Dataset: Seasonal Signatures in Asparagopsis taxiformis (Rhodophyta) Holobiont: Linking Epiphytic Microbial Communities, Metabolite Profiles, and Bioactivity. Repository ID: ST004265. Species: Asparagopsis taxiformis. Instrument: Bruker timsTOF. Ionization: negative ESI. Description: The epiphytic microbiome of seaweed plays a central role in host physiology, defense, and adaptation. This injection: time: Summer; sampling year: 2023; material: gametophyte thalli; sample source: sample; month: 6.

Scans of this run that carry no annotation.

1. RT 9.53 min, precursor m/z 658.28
126.90	100
284.26	9
488.26	4
227.20	3

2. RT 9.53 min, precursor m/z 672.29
126.91	100
284.26	61
285.26	13
264.99	9
305.00	8
282.28	7
448.24	6
488.26	6
468.24	6
303.23	5

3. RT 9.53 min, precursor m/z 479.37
126.90	100

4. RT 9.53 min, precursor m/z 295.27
295.27	100
238.91	10

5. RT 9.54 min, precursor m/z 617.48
531.37	100
601.45	62
126.90	52
363.18	28
532.37	25
617.48	20
602.46	14

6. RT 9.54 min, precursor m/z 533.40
473.38	100
474.39	30
126.90	14
475.38	8
533.35	5
475.34	3
171.95	3

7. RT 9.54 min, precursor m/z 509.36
126.90	100
363.18	88

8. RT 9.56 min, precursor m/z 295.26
295.26	100
237.10	4

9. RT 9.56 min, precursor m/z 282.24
282.25	100
253.25	14
255.23	13
143.34	12

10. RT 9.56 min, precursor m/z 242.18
225.15	100
242.17	64
181.16	35
112.99	28

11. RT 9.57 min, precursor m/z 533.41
473.38	100
474.39	33
126.91	16
533.35	8
475.39	5
475.36	5
416.50	4
129.68	3

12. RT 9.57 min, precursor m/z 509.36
126.91	100
509.26	41

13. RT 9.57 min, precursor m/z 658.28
126.91	100
284.26	4
284.26	4
126.72	4

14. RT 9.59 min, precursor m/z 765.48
765.48	100
126.91	14
765.54	3
765.44	3

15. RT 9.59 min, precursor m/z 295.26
295.26	100

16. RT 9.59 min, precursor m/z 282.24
282.25	100
282.25	89
237.22	41

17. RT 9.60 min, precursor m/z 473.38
473.39	100
219.09	13

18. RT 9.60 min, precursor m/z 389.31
329.28	100

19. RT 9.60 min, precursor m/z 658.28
126.90	100

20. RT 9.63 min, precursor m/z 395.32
117.02	100

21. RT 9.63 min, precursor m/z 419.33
126.91	100

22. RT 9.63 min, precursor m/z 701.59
641.57	100
642.58	49
312.29	37
126.90	24
643.58	10
313.29	9
496.28	7
305.00	5
516.29	5

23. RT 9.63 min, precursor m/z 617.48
126.91	100
363.19	84
531.37	39
601.45	39
617.48	29
602.45	18
603.45	17
364.19	16
532.38	11

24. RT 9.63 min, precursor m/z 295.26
295.26	100

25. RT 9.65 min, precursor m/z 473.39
473.38	100

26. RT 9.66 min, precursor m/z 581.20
126.90	100
172.91	4
187.88	3

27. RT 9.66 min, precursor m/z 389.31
329.29	100
295.27	80

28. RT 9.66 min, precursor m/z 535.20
473.38	100
474.39	68
126.90	56
475.38	21
476.39	8
535.38	7
473.34	5
255.23	5

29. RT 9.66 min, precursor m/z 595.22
126.91	100
187.88	5
533.36	4
295.26	2

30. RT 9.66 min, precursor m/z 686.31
126.90	100
641.57	48

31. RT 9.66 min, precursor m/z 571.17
126.90	100
196.84	14
198.84	7

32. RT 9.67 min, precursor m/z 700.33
641.57	100
312.29	50
642.57	19
313.30	15
126.91	12
476.27	9
497.28	8
496.28	8
541.27	8
645.76	7
496.31	7
477.28	6
264.99	5

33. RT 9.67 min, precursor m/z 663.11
126.91	100
617.48	14
618.49	7
601.45	6
363.19	6
531.37	5
288.78	4
390.52	3
532.38	3
113.63	3
602.45	2

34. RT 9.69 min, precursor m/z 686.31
126.91	100
312.29	40
641.57	33
476.27	19
295.25	14

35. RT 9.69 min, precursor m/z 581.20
126.90	100
187.88	3

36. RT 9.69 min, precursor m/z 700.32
641.57	100
312.29	87
126.90	45
642.58	28
313.30	24
496.29	16
476.28	15
516.29	11
540.27	10
456.27	8
305.00	7
115.04	6

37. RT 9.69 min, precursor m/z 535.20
473.39	100
474.39	55
126.91	46
475.39	24
219.09	9
476.39	9
533.35	6
471.37	5

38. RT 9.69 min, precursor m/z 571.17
126.90	100
196.84	12
241.22	7
295.27	6

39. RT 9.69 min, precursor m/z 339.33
339.32	100
295.26	36

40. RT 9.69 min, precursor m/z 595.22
126.91	100
533.35	6
531.37	4
161.10	4
187.88	4
162.10	2
534.35	2
535.35	2
